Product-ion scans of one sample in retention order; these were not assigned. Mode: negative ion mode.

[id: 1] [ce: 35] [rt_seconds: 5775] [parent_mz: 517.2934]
mz | height
463.2444 | 1.00
499.5178 | 0.67
473.3655 | 0.48
495.2153 | 0.36
454.4785 | 0.29
351.0795 | 0.25
450.6520 | 0.18
462.2149 | 0.17
381.2096 | 0.16
471.2184 | 0.15
498.5284 | 0.15
186.9881 | 0.13
455.3466 | 0.12
419.0067 | 0.12
END

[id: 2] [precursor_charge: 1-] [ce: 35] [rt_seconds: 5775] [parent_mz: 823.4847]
mz | height
788.6816 | 1.00
787.9073 | 0.97
806.4949 | 0.88
494.4326 | 0.58
382.1328 | 0.47
727.9568 | 0.35
750.4855 | 0.35
722.1505 | 0.32
719.4796 | 0.31
460.0875 | 0.30
752.6208 | 0.29
573.5742 | 0.27
668.4476 | 0.24
739.7865 | 0.22
END

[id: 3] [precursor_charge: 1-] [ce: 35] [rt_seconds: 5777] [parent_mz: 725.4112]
mz | height
679.2800 | 1.00
707.3898 | 0.39
661.0947 | 0.14
590.9553 | 0.07
597.4421 | 0.07
577.7438 | 0.06
473.3784 | 0.06
423.4214 | 0.06
411.1161 | 0.05
669.2836 | 0.05
403.3447 | 0.04
251.2231 | 0.04
340.3030 | 0.04
343.2319 | 0.04
END

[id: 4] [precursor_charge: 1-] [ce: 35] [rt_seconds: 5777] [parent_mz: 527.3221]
mz | height
510.3848 | 1.00
511.3437 | 0.64
482.2617 | 0.11
493.7350 | 0.09
489.9771 | 0.08
484.2715 | 0.05
509.3287 | 0.05
274.1216 | 0.05
275.1450 | 0.04
464.2244 | 0.04
307.0814 | 0.04
278.3022 | 0.04
239.0563 | 0.03
233.2922 | 0.03
END

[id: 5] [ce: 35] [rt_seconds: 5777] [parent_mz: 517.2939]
mz | height
463.3905 | 1.00
498.5480 | 0.40
475.4025 | 0.21
460.3823 | 0.17
473.4576 | 0.17
337.2383 | 0.15
276.8408 | 0.14
371.1294 | 0.12
509.2286 | 0.10
499.3788 | 0.09
209.0132 | 0.09
314.9610 | 0.06
380.9846 | 0.06
465.4932 | 0.06
END

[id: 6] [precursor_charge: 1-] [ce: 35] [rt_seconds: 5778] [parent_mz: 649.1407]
mz | height
605.2958 | 1.00
631.0112 | 0.34
630.3344 | 0.24
593.6702 | 0.14
607.6164 | 0.12
603.1784 | 0.09
631.8724 | 0.09
577.2183 | 0.08
612.6227 | 0.08
414.2352 | 0.07
460.8803 | 0.07
572.7610 | 0.07
594.3907 | 0.07
319.3357 | 0.06
END

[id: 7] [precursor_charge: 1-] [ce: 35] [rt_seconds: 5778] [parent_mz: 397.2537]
mz | height
343.3425 | 1.00
379.2333 | 0.98
353.0788 | 0.42
325.4035 | 0.34
389.2181 | 0.31
377.1718 | 0.19
375.3334 | 0.19
380.3010 | 0.19
361.3070 | 0.17
391.1329 | 0.13
275.3399 | 0.09
130.9424 | 0.08
365.3359 | 0.05
281.2917 | 0.04
END

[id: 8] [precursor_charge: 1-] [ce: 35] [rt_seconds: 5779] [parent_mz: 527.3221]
mz | height
510.3183 | 1.00
511.3085 | 0.72
485.5634 | 0.15
501.1563 | 0.12
509.2110 | 0.11
253.9387 | 0.09
453.2175 | 0.09
335.1201 | 0.08
444.3869 | 0.08
277.3417 | 0.07
474.3337 | 0.07
484.2285 | 0.07
468.3865 | 0.06
490.3520 | 0.05
END

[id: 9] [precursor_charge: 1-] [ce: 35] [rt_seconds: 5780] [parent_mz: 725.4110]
mz | height
679.2321 | 1.00
681.3208 | 0.48
471.1085 | 0.27
343.0281 | 0.23
660.8152 | 0.19
578.8859 | 0.16
707.3041 | 0.16
419.4890 | 0.14
697.2685 | 0.14
708.5760 | 0.14
575.1911 | 0.13
315.2089 | 0.13
433.0099 | 0.12
641.6458 | 0.12
END

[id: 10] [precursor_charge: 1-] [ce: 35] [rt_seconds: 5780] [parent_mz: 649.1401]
mz | height
605.4077 | 1.00
602.3868 | 0.17
580.8673 | 0.17
594.6567 | 0.16
595.6044 | 0.16
631.5836 | 0.16
464.3976 | 0.11
309.3572 | 0.10
363.0654 | 0.09
411.0020 | 0.08
616.9389 | 0.08
478.3856 | 0.06
629.0067 | 0.06
593.3386 | 0.05
END

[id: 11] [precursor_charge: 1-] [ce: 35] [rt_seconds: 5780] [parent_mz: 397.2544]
mz | height
379.1689 | 1.00
367.3814 | 0.33
313.3000 | 0.30
355.1367 | 0.24
359.2315 | 0.22
380.1808 | 0.20
337.0429 | 0.17
279.1851 | 0.17
265.0597 | 0.15
391.1085 | 0.13
350.8188 | 0.12
112.9958 | 0.11
354.3564 | 0.11
331.0845 | 0.11
END

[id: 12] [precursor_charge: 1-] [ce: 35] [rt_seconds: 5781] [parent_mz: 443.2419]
mz | height
387.3759 | 1.00
425.3233 | 0.78
407.3678 | 0.67
353.2588 | 0.58
397.2054 | 0.45
399.3652 | 0.38
292.9836 | 0.34
398.4685 | 0.32
405.4732 | 0.23
389.4695 | 0.23
355.2073 | 0.22
324.2165 | 0.15
275.1622 | 0.15
335.2868 | 0.13
END

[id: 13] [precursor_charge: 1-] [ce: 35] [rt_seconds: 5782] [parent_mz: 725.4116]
mz | height
679.2477 | 1.00
707.3356 | 0.83
708.0816 | 0.82
471.2658 | 0.41
557.2949 | 0.30
388.1277 | 0.25
327.3873 | 0.23
439.1484 | 0.21
403.4569 | 0.20
277.2283 | 0.18
561.8074 | 0.17
663.8136 | 0.17
410.9214 | 0.16
671.7393 | 0.15
END

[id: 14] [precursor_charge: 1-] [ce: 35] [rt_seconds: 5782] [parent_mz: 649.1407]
mz | height
605.2563 | 1.00
631.2644 | 0.54
594.4333 | 0.19
277.3152 | 0.18
462.5494 | 0.15
587.5228 | 0.15
589.7068 | 0.14
591.2211 | 0.13
481.8857 | 0.13
634.3363 | 0.11
325.2313 | 0.11
612.2006 | 0.10
615.3712 | 0.09
393.2366 | 0.09
END

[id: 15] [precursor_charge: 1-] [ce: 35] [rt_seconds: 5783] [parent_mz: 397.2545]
mz | height
379.2709 | 1.00
325.3858 | 0.55
335.4079 | 0.21
305.0993 | 0.17
380.1820 | 0.17
279.3292 | 0.15
377.4257 | 0.15
376.7467 | 0.11
353.2690 | 0.10
327.1385 | 0.09
355.3690 | 0.08
329.7285 | 0.07
359.1748 | 0.07
360.8543 | 0.06
END

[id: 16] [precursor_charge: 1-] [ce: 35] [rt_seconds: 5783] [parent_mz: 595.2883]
mz | height
315.2209 | 1.00
241.0296 | 0.98
223.0746 | 0.42
578.5980 | 0.31
279.2762 | 0.30
577.2965 | 0.21
316.0948 | 0.21
536.4339 | 0.20
242.1299 | 0.16
551.6931 | 0.14
537.8661 | 0.11
333.2055 | 0.11
328.3610 | 0.10
552.6082 | 0.10
END

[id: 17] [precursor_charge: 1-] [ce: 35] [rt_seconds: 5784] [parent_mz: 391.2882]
mz | height
345.1867 | 1.00
373.3182 | 0.69
327.3497 | 0.11
337.2199 | 0.07
375.3345 | 0.07
347.0938 | 0.04
309.3144 | 0.03
355.2955 | 0.03
137.0732 | 0.02
316.9885 | 0.02
376.4300 | 0.02
299.3265 | 0.02
353.7561 | 0.02
329.3247 | 0.02
END

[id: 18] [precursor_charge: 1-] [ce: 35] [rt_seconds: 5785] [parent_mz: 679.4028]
mz | height
635.2755 | 1.00
615.2147 | 0.45
401.3374 | 0.44
419.2318 | 0.36
513.1484 | 0.34
557.3651 | 0.18
621.9691 | 0.18
633.4087 | 0.12
253.1638 | 0.11
451.0281 | 0.11
649.7822 | 0.08
446.9862 | 0.07
589.3448 | 0.06
575.4560 | 0.06
END

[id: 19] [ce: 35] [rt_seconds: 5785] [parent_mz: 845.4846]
mz | height
699.5500 | 1.00
781.0961 | 0.27
553.6049 | 0.21
681.5893 | 0.06
535.5244 | 0.03
827.4133 | 0.03
515.3685 | 0.01
END

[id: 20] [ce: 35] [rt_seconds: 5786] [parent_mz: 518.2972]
mz | height
501.5024 | 1.00
503.5199 | 0.64
475.4339 | 0.29
500.4968 | 0.16
265.1678 | 0.12
464.4077 | 0.08
474.2335 | 0.06
513.6562 | 0.06
369.4412 | 0.04
460.5455 | 0.03
482.4633 | 0.03
221.0298 | 0.03
511.1685 | 0.03
499.6924 | 0.03
END

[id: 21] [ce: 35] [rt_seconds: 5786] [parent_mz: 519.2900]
mz | height
501.4346 | 1.00
475.3306 | 0.39
503.4858 | 0.33
502.4986 | 0.21
465.4819 | 0.14
504.5962 | 0.14
264.9066 | 0.14
476.4291 | 0.10
457.5520 | 0.07
462.9489 | 0.05
381.8571 | 0.04
483.7286 | 0.03
473.0143 | 0.03
266.3022 | 0.02
END

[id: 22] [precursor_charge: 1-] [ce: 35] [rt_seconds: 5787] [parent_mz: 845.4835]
mz | height
699.5103 | 1.00
553.5635 | 0.17
780.9715 | 0.16
681.6492 | 0.06
535.4449 | 0.03
END

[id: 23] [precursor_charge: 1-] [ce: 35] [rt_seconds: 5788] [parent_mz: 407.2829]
mz | height
389.3465 | 1.00
343.4187 | 0.10
329.2945 | 0.03
360.9615 | 0.01
END

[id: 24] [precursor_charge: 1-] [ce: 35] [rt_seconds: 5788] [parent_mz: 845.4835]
mz | height
699.5327 | 1.00
700.5437 | 0.43
553.5389 | 0.15
681.5686 | 0.08
554.5757 | 0.06
535.4943 | 0.03
782.1627 | 0.03
682.4703 | 0.02
517.6066 | 0.01
536.5848 | 0.01
END

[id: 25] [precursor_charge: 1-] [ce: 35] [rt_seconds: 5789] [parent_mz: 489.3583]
mz | height
427.4078 | 1.00
445.4792 | 0.16
471.4458 | 0.03
454.3557 | 0.02
428.5228 | 0.02
444.8485 | 0.01
END

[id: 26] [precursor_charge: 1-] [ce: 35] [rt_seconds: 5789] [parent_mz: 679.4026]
mz | height
635.2387 | 1.00
633.3392 | 0.21
401.2309 | 0.14
419.3284 | 0.13
595.3104 | 0.12
513.3065 | 0.08
429.6634 | 0.08
557.2593 | 0.08
614.9084 | 0.07
605.3400 | 0.06
661.9278 | 0.06
373.2193 | 0.06
452.7483 | 0.05
657.5365 | 0.05
END

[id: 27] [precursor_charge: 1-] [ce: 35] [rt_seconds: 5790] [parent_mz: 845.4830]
mz | height
699.5613 | 1.00
553.5646 | 0.15
781.0873 | 0.10
681.5052 | 0.06
535.5684 | 0.05
514.3334 | 0.01
827.7301 | 0.01
END

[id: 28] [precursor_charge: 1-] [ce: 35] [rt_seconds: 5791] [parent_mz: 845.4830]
mz | height
699.5866 | 1.00
700.5291 | 0.40
553.5192 | 0.15
681.5471 | 0.08
554.6553 | 0.07
535.5055 | 0.04
682.5748 | 0.03
516.2173 | 0.01
782.2180 | 0.01
536.7015 | 0.01
END

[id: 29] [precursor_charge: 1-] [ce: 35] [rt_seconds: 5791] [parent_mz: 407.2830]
mz | height
389.3529 | 1.00
343.4094 | 0.08
329.3622 | 0.03
361.1054 | 0.01
END

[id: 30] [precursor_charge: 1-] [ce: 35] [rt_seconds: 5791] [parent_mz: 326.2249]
mz | height
135.0316 | 1.00
242.1071 | 0.29
257.0758 | 0.29
173.9883 | 0.28
189.2182 | 0.27
175.0383 | 0.17
258.1403 | 0.09
298.3193 | 0.06
239.2726 | 0.05
202.1552 | 0.05
307.1826 | 0.05
160.0299 | 0.05
147.1211 | 0.05
196.8556 | 0.04
END

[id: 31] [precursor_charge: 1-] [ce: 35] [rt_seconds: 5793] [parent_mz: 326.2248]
mz | height
135.0545 | 1.00
174.0606 | 0.28
257.1717 | 0.27
189.1406 | 0.18
242.1418 | 0.17
258.1522 | 0.10
175.1644 | 0.09
202.0177 | 0.04
183.2007 | 0.04
307.3625 | 0.03
136.0427 | 0.02
159.0482 | 0.02
298.2508 | 0.02
188.0330 | 0.02
END

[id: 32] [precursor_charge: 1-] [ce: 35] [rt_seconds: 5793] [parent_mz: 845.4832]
mz | height
699.5162 | 1.00
700.5643 | 0.40
553.5249 | 0.14
681.5526 | 0.06
554.5245 | 0.05
535.5406 | 0.05
682.6894 | 0.03
536.5112 | 0.02
828.0163 | 0.01
828.8281 | 0.01
782.1158 | 0.01
END

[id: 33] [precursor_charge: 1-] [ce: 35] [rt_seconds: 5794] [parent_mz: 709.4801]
mz | height
279.2605 | 1.00
280.3159 | 0.45
447.2324 | 0.22
448.3407 | 0.05
387.4650 | 0.02
664.4355 | 0.02
639.0248 | 0.02
692.6005 | 0.02
429.5212 | 0.01
364.3008 | 0.01
388.3362 | 0.01
526.2311 | 0.01
END

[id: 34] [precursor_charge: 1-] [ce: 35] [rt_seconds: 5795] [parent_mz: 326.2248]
mz | height
134.9882 | 1.00
257.1174 | 0.30
174.0912 | 0.27
242.1899 | 0.25
189.0753 | 0.19
175.1117 | 0.11
147.0483 | 0.04
204.1185 | 0.04
308.2123 | 0.04
258.2139 | 0.03
307.3015 | 0.03
283.2509 | 0.03
183.0900 | 0.03
202.1554 | 0.03
END

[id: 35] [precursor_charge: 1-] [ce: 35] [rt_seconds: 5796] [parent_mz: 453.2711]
mz | height
407.3668 | 1.00
435.1332 | 0.05
END

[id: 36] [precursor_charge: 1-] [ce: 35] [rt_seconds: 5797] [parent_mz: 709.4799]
mz | height
279.2385 | 1.00
280.2915 | 0.34
447.3436 | 0.10
692.4550 | 0.06
448.2473 | 0.06
387.3692 | 0.03
650.3587 | 0.03
664.2329 | 0.01
602.7072 | 0.01
666.5824 | 0.01
678.2330 | 0.01
END

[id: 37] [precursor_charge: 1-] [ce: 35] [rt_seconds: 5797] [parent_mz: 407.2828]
mz | height
389.3155 | 1.00
343.4186 | 0.07
361.1526 | 0.02
END

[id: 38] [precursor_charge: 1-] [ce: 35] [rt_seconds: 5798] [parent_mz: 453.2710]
mz | height
407.4329 | 1.00
435.0556 | 0.06
255.2662 | 0.01
END

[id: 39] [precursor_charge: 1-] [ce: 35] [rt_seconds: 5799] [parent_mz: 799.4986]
mz | height
505.4159 | 1.00
487.4778 | 0.90
413.3307 | 0.30
431.2997 | 0.24
725.4584 | 0.09
345.3577 | 0.07
707.6915 | 0.05
781.3964 | 0.04
311.3281 | 0.03
753.6371 | 0.03
745.0743 | 0.03
267.1867 | 0.02
755.3105 | 0.02
703.3763 | 0.02
END

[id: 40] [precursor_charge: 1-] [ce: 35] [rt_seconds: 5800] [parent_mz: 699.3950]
mz | height
279.2099 | 1.00
681.6828 | 0.71
683.2640 | 0.32
683.9755 | 0.27
653.3160 | 0.25
419.2134 | 0.22
655.5327 | 0.22
553.4277 | 0.21
443.0274 | 0.18
515.5005 | 0.17
639.4299 | 0.16
253.8488 | 0.16
625.3898 | 0.15
448.3895 | 0.15
END

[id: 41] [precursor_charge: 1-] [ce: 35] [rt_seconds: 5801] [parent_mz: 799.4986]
mz | height
505.4438 | 1.00
487.3489 | 0.98
413.3439 | 0.50
431.3768 | 0.41
725.5515 | 0.07
311.2401 | 0.05
753.0925 | 0.04
469.2055 | 0.03
345.3258 | 0.03
763.6196 | 0.03
468.3219 | 0.03
782.0195 | 0.03
780.9918 | 0.02
707.7784 | 0.02
END

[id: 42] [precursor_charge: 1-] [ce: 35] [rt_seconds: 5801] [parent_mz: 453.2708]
mz | height
407.3528 | 1.00
435.0263 | 0.06
255.3110 | 0.02
408.0509 | 0.01
END

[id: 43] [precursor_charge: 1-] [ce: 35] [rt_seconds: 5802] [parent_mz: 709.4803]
mz | height
279.2566 | 1.00
280.3161 | 0.22
447.2576 | 0.13
448.3482 | 0.04
692.3006 | 0.02
387.3081 | 0.02
693.0771 | 0.01
584.8813 | 0.01
539.5644 | 0.01
END

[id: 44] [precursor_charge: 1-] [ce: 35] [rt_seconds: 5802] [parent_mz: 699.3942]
mz | height
683.6347 | 1.00
654.9645 | 0.41
653.3265 | 0.35
338.1999 | 0.32
419.4119 | 0.29
669.9103 | 0.21
470.4938 | 0.20
663.1821 | 0.19
553.7546 | 0.18
692.8026 | 0.18
684.5974 | 0.18
523.2476 | 0.17
578.2534 | 0.16
681.3397 | 0.15
END

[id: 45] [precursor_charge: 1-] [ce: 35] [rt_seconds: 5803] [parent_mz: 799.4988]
mz | height
487.4391 | 1.00
505.3710 | 0.90
413.4012 | 0.56
431.2991 | 0.29
311.3091 | 0.08
753.5318 | 0.05
285.3435 | 0.03
781.8060 | 0.02
725.1955 | 0.02
267.2322 | 0.02
763.4648 | 0.02
639.6486 | 0.01
506.0228 | 0.01
725.8398 | 0.01
END

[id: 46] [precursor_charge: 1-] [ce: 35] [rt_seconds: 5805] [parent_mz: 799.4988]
mz | height
505.4097 | 1.00
487.3887 | 0.98
413.3737 | 0.54
431.2953 | 0.41
506.4222 | 0.38
488.4272 | 0.37
414.4315 | 0.21
432.3858 | 0.09
725.5513 | 0.07
311.3183 | 0.06
312.3588 | 0.04
726.5428 | 0.04
507.3181 | 0.04
456.4274 | 0.03
END

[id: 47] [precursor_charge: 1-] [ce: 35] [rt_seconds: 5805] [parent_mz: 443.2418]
mz | height
387.3823 | 1.00
425.0085 | 0.86
399.4471 | 0.59
397.1863 | 0.35
407.2192 | 0.29
335.2623 | 0.27
353.3047 | 0.25
293.1240 | 0.24
331.2015 | 0.17
371.3865 | 0.16
343.3823 | 0.14
337.3373 | 0.13
425.8499 | 0.13
388.3035 | 0.12
END

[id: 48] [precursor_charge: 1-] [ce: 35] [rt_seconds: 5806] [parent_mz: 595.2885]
mz | height
315.1774 | 1.00
241.1266 | 0.53
223.0967 | 0.18
577.5695 | 0.11
333.1874 | 0.08
531.1733 | 0.07
551.4315 | 0.05
541.3444 | 0.05
557.1462 | 0.04
259.0289 | 0.04
433.2389 | 0.03
527.3885 | 0.03
511.2275 | 0.03
562.3415 | 0.03
END

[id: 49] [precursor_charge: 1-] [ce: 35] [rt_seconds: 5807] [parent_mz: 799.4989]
mz | height
505.3752 | 1.00
487.3546 | 0.84
413.3080 | 0.43
431.4509 | 0.31
506.3710 | 0.31
488.4644 | 0.27
414.4141 | 0.14
432.4076 | 0.08
725.5101 | 0.06
311.2402 | 0.05
312.3545 | 0.03
267.2506 | 0.02
726.5399 | 0.02
346.2341 | 0.02
END

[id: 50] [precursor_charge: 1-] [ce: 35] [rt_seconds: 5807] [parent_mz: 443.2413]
mz | height
425.3401 | 1.00
387.2950 | 0.91
399.2618 | 0.54
407.1883 | 0.50
353.3291 | 0.37
389.4117 | 0.29
397.2279 | 0.20
413.1804 | 0.17
407.7984 | 0.17
415.4581 | 0.14
293.0403 | 0.13
381.1674 | 0.12
383.3506 | 0.12
369.4102 | 0.12
END

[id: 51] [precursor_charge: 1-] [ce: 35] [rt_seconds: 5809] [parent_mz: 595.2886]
mz | height
315.1480 | 1.00
241.1194 | 0.73
223.0164 | 0.46
279.3118 | 0.40
333.1143 | 0.15
531.2433 | 0.14
577.5202 | 0.09
541.4550 | 0.07
549.9310 | 0.06
517.2189 | 0.05
527.4729 | 0.05
424.6765 | 0.04
452.5307 | 0.04
259.0234 | 0.03
END

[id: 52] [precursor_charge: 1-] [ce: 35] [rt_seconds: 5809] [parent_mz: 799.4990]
mz | height
505.3817 | 1.00
487.4124 | 0.77
413.3337 | 0.45
506.5400 | 0.38
431.3336 | 0.34
488.4398 | 0.30
414.2858 | 0.16
432.2898 | 0.09
707.7845 | 0.07
267.3086 | 0.05
726.4890 | 0.04
456.3542 | 0.03
782.1855 | 0.03
345.3374 | 0.02
END

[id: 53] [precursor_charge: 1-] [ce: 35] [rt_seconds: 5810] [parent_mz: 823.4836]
mz | height
786.6735 | 1.00
805.6680 | 0.73
787.6132 | 0.55
569.3097 | 0.30
434.3585 | 0.26
777.7668 | 0.26
589.2574 | 0.26
722.4817 | 0.23
493.2404 | 0.21
788.9471 | 0.19
633.4993 | 0.18
806.3376 | 0.17
561.3019 | 0.17
749.8523 | 0.15
END

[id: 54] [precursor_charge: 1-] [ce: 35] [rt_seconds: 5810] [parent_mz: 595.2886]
mz | height
315.2030 | 1.00
241.0239 | 0.67
223.0951 | 0.43
279.3163 | 0.27
316.0542 | 0.15
581.2266 | 0.15
577.4557 | 0.11
578.5402 | 0.11
333.0578 | 0.09
294.3612 | 0.08
537.4952 | 0.07
259.1653 | 0.06
536.6172 | 0.05
171.1066 | 0.05
END

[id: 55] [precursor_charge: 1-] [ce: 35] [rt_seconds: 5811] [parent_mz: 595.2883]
mz | height
315.1435 | 1.00
241.1103 | 0.54
279.3211 | 0.29
223.0863 | 0.26
333.2278 | 0.19
577.2390 | 0.11
551.6454 | 0.06
531.1432 | 0.06
415.2444 | 0.05
541.4506 | 0.03
557.3669 | 0.03
549.1857 | 0.03
550.9314 | 0.03
527.1468 | 0.03
END

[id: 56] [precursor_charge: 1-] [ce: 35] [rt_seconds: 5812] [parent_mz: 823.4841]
mz | height
780.7279 | 1.00
777.2438 | 0.98
787.0378 | 0.80
739.2004 | 0.58
787.7884 | 0.52
592.8321 | 0.52
555.4458 | 0.45
806.4332 | 0.41
556.4712 | 0.28
479.3862 | 0.28
741.1385 | 0.26
571.5844 | 0.23
513.7830 | 0.19
729.3757 | 0.18
END

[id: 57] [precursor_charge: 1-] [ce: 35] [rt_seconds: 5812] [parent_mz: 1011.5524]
mz | height
974.8315 | 1.00
582.4303 | 0.65
992.4406 | 0.49
955.8892 | 0.34
950.5061 | 0.33
657.5201 | 0.33
923.6604 | 0.23
761.8159 | 0.16
403.2078 | 0.14
END

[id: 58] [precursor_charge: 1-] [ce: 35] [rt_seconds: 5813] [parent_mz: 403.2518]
mz | height
384.8766 | 1.00
339.4156 | 0.86
345.2501 | 0.45
371.3905 | 0.40
357.4166 | 0.38
397.0825 | 0.32
363.9247 | 0.31
149.0380 | 0.31
229.1091 | 0.28
233.1510 | 0.27
326.3121 | 0.26
373.1423 | 0.21
359.3488 | 0.20
263.1527 | 0.19
END

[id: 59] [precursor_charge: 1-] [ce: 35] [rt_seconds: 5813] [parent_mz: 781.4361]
mz | height
735.3898 | 1.00
717.4245 | 0.12
745.8334 | 0.08
762.4057 | 0.07
475.3908 | 0.06
220.9501 | 0.06
457.3358 | 0.04
470.5289 | 0.03
691.8636 | 0.03
290.8146 | 0.02
531.2188 | 0.02
235.1408 | 0.02
763.7094 | 0.02
455.6816 | 0.02
END

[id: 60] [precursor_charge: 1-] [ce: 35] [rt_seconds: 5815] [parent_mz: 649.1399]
mz | height
605.3644 | 1.00
630.7438 | 0.31
595.1336 | 0.28
437.2256 | 0.18
544.2166 | 0.15
603.2597 | 0.14
613.3315 | 0.10
317.0829 | 0.10
572.3173 | 0.10
565.5897 | 0.09
617.4446 | 0.08
262.0414 | 0.07
585.3710 | 0.06
321.2137 | 0.06
END

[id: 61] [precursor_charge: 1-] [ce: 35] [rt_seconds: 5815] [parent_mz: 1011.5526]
mz | height
964.6530 | 1.00
843.6841 | 0.64
607.4882 | 0.59
965.5488 | 0.42
966.6991 | 0.41
605.4574 | 0.34
990.8049 | 0.33
845.3008 | 0.32
973.7024 | 0.32
902.5941 | 0.25
665.6390 | 0.25
865.9663 | 0.20
521.6294 | 0.19
700.4077 | 0.18
END

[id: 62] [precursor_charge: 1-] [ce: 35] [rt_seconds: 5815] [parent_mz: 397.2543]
mz | height
343.4138 | 1.00
379.0307 | 0.62
353.4147 | 0.56
329.3049 | 0.19
337.3065 | 0.18
380.1627 | 0.17
345.3476 | 0.14
356.2652 | 0.12
256.0687 | 0.12
361.2971 | 0.11
297.1437 | 0.10
313.0841 | 0.09
330.6948 | 0.09
376.4572 | 0.08
END

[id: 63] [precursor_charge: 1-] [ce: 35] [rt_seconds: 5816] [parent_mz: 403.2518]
mz | height
385.2764 | 1.00
387.3096 | 0.43
371.2382 | 0.16
357.1524 | 0.16
173.0977 | 0.12
359.1389 | 0.09
367.0440 | 0.07
355.1414 | 0.06
152.8514 | 0.04
227.2677 | 0.04
367.6773 | 0.03
289.0267 | 0.03
209.0600 | 0.03
330.2581 | 0.03
END

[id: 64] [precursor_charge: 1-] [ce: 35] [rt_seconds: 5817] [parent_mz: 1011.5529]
mz | height
965.7649 | 1.00
687.2100 | 0.23
979.6652 | 0.22
951.9363 | 0.21
336.3564 | 0.18
793.4933 | 0.17
763.5411 | 0.16
975.7251 | 0.15
993.7019 | 0.14
994.8771 | 0.12
927.2540 | 0.11
712.6166 | 0.11
821.4171 | 0.09
681.7350 | 0.09
END

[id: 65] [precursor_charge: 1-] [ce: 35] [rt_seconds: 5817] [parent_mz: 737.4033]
mz | height
691.1589 | 1.00
607.1374 | 0.12
509.1093 | 0.10
719.3510 | 0.05
499.3191 | 0.02
458.3696 | 0.02
363.1669 | 0.02
588.9383 | 0.02
573.3539 | 0.02
307.1612 | 0.01
693.1766 | 0.01
355.3566 | 0.01
END

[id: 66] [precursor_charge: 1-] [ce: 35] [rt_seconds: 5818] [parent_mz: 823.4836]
mz | height
806.3620 | 1.00
778.3586 | 0.38
766.9636 | 0.32
788.2362 | 0.32
805.6385 | 0.26
545.4637 | 0.24
779.3041 | 0.18
752.0034 | 0.16
443.3810 | 0.15
530.4360 | 0.15
807.8203 | 0.13
716.1246 | 0.13
757.1429 | 0.13
497.0795 | 0.12
END

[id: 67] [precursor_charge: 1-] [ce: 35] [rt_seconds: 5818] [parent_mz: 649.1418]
mz | height
605.1710 | 1.00
595.5222 | 0.16
630.5084 | 0.15
594.6789 | 0.08
413.3852 | 0.07
561.2134 | 0.06
632.0377 | 0.06
526.2119 | 0.06
492.4443 | 0.05
602.5215 | 0.05
612.2879 | 0.05
355.1760 | 0.05
484.9902 | 0.05
476.9297 | 0.05
END

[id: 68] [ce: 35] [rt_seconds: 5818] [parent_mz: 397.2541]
mz | height
343.2882 | 1.00
353.1671 | 0.38
261.0492 | 0.24
325.2347 | 0.23
377.3380 | 0.17
381.4563 | 0.14
368.8585 | 0.14
194.9773 | 0.13
361.1008 | 0.12
378.6817 | 0.10
380.3164 | 0.10
351.0391 | 0.09
313.0525 | 0.08
175.0776 | 0.07
END

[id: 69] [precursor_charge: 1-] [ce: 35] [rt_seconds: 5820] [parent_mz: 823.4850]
mz | height
788.4786 | 1.00
494.1741 | 0.84
778.6008 | 0.81
806.6800 | 0.80
805.7972 | 0.73
793.1146 | 0.69
741.8193 | 0.65
634.4596 | 0.52
785.7076 | 0.50
712.6756 | 0.42
716.9409 | 0.42
573.2872 | 0.41
764.3736 | 0.36
449.2361 | 0.36
END

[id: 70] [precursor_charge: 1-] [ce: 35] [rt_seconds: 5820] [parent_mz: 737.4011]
mz | height
691.2225 | 1.00
607.4382 | 0.09
677.7231 | 0.09
509.0828 | 0.07
277.2999 | 0.05
509.8114 | 0.04
466.2310 | 0.03
612.9586 | 0.03
591.4732 | 0.03
702.0932 | 0.03
251.1330 | 0.02
663.8346 | 0.02
619.5015 | 0.02
722.6750 | 0.02
END

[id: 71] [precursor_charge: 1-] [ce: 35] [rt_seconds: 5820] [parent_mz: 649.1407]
mz | height
605.3476 | 1.00
602.4710 | 0.21
587.5513 | 0.20
630.2806 | 0.19
631.4946 | 0.18
593.4463 | 0.12
595.5280 | 0.11
471.4799 | 0.10
612.5638 | 0.10
594.4407 | 0.09
578.6251 | 0.09
603.4406 | 0.09
547.4411 | 0.07
569.3724 | 0.07
END

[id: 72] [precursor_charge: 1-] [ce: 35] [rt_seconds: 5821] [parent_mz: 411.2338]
mz | height
339.3470 | 1.00
393.3698 | 0.56
357.3510 | 0.25
391.8369 | 0.13
365.0874 | 0.11
372.1430 | 0.07
308.9810 | 0.07
327.1299 | 0.06
369.4475 | 0.05
375.7409 | 0.05
353.4117 | 0.05
173.0574 | 0.04
144.9065 | 0.04
395.1903 | 0.04
END

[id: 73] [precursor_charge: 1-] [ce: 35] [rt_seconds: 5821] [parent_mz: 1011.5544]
mz | height
967.8680 | 1.00
717.1733 | 0.26
921.6340 | 0.25
938.5499 | 0.18
898.2596 | 0.14
665.8041 | 0.10
814.8612 | 0.09
994.3440 | 0.08
969.0151 | 0.07
925.9524 | 0.07
993.0127 | 0.06
END

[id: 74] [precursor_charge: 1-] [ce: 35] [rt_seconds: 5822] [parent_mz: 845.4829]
mz | height
699.5402 | 1.00
553.5512 | 0.19
681.6274 | 0.08
780.9626 | 0.04
535.5964 | 0.03
END

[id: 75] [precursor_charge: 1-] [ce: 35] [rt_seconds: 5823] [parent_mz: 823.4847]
mz | height
805.8202 | 1.00
787.5196 | 0.70
779.9587 | 0.43
685.1288 | 0.32
476.4534 | 0.30
807.4860 | 0.30
778.4642 | 0.27
788.4712 | 0.25
806.7341 | 0.23
511.4978 | 0.20
728.6823 | 0.19
292.2399 | 0.17
556.7876 | 0.16
480.7056 | 0.15
END

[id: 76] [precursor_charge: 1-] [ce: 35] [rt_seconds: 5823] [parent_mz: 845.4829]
mz | height
700.5621 | 1.00
699.6426 | 0.30
701.6362 | 0.28
554.6025 | 0.13
553.5780 | 0.06
682.4643 | 0.06
536.5132 | 0.04
555.4769 | 0.03
681.5703 | 0.02
535.6119 | 0.02
683.4973 | 0.02
537.4774 | 0.01
END

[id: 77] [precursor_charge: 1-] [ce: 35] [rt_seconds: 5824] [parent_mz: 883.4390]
mz | height
737.5093 | 1.00
719.6016 | 0.25
573.4455 | 0.10
591.5465 | 0.08
574.2451 | 0.02
738.3105 | 0.02
865.5344 | 0.02
555.4806 | 0.01
713.1879 | 0.01
720.6151 | 0.01
END

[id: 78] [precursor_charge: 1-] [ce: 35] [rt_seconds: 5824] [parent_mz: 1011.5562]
mz | height
968.8490 | 1.00
1003.4189 | 0.85
994.8346 | 0.79
744.4645 | 0.53
938.1160 | 0.40
859.2411 | 0.25
635.1732 | 0.22
668.4420 | 0.21
866.5917 | 0.19
537.6329 | 0.17
966.7485 | 0.14
826.4703 | 0.12
934.0062 | 0.11
722.6215 | 0.07
END

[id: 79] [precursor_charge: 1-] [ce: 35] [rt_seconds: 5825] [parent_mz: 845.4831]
mz | height
699.5428 | 1.00
553.5383 | 0.15
681.5578 | 0.05
535.6143 | 0.05
781.0639 | 0.03
END

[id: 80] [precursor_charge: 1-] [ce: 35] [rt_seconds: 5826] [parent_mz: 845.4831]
mz | height
699.5793 | 1.00
700.5986 | 0.39
553.5676 | 0.14
681.5162 | 0.06
554.6329 | 0.05
535.5745 | 0.04
682.6005 | 0.02
536.5344 | 0.02
END

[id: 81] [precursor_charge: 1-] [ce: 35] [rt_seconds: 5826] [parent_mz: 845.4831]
mz | height
700.5748 | 1.00
699.6672 | 0.29
701.6151 | 0.24
554.5938 | 0.11
682.5486 | 0.07
553.6834 | 0.07
536.6470 | 0.04
555.5248 | 0.03
535.5370 | 0.02
681.5006 | 0.02
683.5363 | 0.01
END

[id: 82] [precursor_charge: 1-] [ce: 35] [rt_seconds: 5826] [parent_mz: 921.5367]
mz | height
775.5106 | 1.00
433.4959 | 0.07
505.3959 | 0.07
487.5461 | 0.07
507.4963 | 0.04
489.4649 | 0.04
757.4813 | 0.03
749.2484 | 0.02
413.5001 | 0.02
667.3484 | 0.02
578.5403 | 0.01
814.0731 | 0.01
852.8453 | 0.01
889.5814 | 0.01
END

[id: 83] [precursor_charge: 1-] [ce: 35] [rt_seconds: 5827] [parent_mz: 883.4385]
mz | height
737.5408 | 1.00
719.4671 | 0.17
591.5443 | 0.08
573.5258 | 0.05
865.6760 | 0.02
738.3222 | 0.01
END

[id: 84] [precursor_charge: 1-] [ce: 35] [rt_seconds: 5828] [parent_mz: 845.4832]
mz | height
699.5219 | 1.00
553.5278 | 0.17
681.5296 | 0.06
535.6465 | 0.04
780.9944 | 0.04
END

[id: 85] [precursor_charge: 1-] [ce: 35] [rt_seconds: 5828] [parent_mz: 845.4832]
mz | height
699.5801 | 1.00
700.6093 | 0.40
553.5754 | 0.14
681.4869 | 0.07
554.4953 | 0.05
535.5278 | 0.05
682.4308 | 0.02
END

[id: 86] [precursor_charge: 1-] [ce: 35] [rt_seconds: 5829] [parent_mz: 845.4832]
mz | height
700.5775 | 1.00
699.6709 | 0.32
701.5618 | 0.31
554.5435 | 0.13
553.5938 | 0.06
682.6237 | 0.05
555.5988 | 0.04
535.5453 | 0.03
536.5259 | 0.03
681.6633 | 0.02
683.6763 | 0.02
537.5026 | 0.02
828.4327 | 0.01
END

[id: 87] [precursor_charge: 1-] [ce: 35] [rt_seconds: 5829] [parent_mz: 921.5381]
mz | height
775.5243 | 1.00
507.4725 | 0.09
505.4205 | 0.08
431.3999 | 0.06
489.3015 | 0.05
757.6041 | 0.05
487.4352 | 0.05
433.2747 | 0.04
413.4725 | 0.04
877.1182 | 0.01
285.0060 | 0.01
863.5830 | 0.01
END

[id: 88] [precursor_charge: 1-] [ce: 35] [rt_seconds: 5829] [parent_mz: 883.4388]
mz | height
737.5236 | 1.00
719.5704 | 0.19
591.4606 | 0.09
573.5842 | 0.04
865.6103 | 0.01
END

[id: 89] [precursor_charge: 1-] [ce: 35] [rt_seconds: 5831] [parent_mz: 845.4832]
mz | height
699.5686 | 1.00
700.5915 | 0.38
553.5668 | 0.16
681.5312 | 0.06
554.5452 | 0.05
535.5481 | 0.04
682.6277 | 0.02
536.5526 | 0.01
END

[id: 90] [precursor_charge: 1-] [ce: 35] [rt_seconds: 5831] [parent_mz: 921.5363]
mz | height
775.5439 | 1.00
505.5265 | 0.13
757.5891 | 0.12
507.3972 | 0.09
433.4174 | 0.07
487.3484 | 0.06
431.3563 | 0.05
489.4765 | 0.05
774.9084 | 0.04
415.4694 | 0.03
413.3021 | 0.02
END

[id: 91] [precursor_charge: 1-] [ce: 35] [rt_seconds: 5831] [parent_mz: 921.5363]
mz | height
776.6442 | 1.00
775.5412 | 0.66
505.1981 | 0.11
507.5191 | 0.11
433.3715 | 0.08
757.5968 | 0.08
506.4161 | 0.08
508.5147 | 0.07
489.5077 | 0.07
413.4082 | 0.07
487.4289 | 0.06
758.4261 | 0.06
488.3889 | 0.05
432.5258 | 0.05
END

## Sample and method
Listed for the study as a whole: Petroselinum crispum, blank sample
MS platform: LTQ-FT (Thermo Fisher Scientific)
Run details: organism: Petroselinum crispum; tissue: shoot; treatment: cultivation shelf grown; cultivar: Paramount
Project: LC-MS analysis of parsley
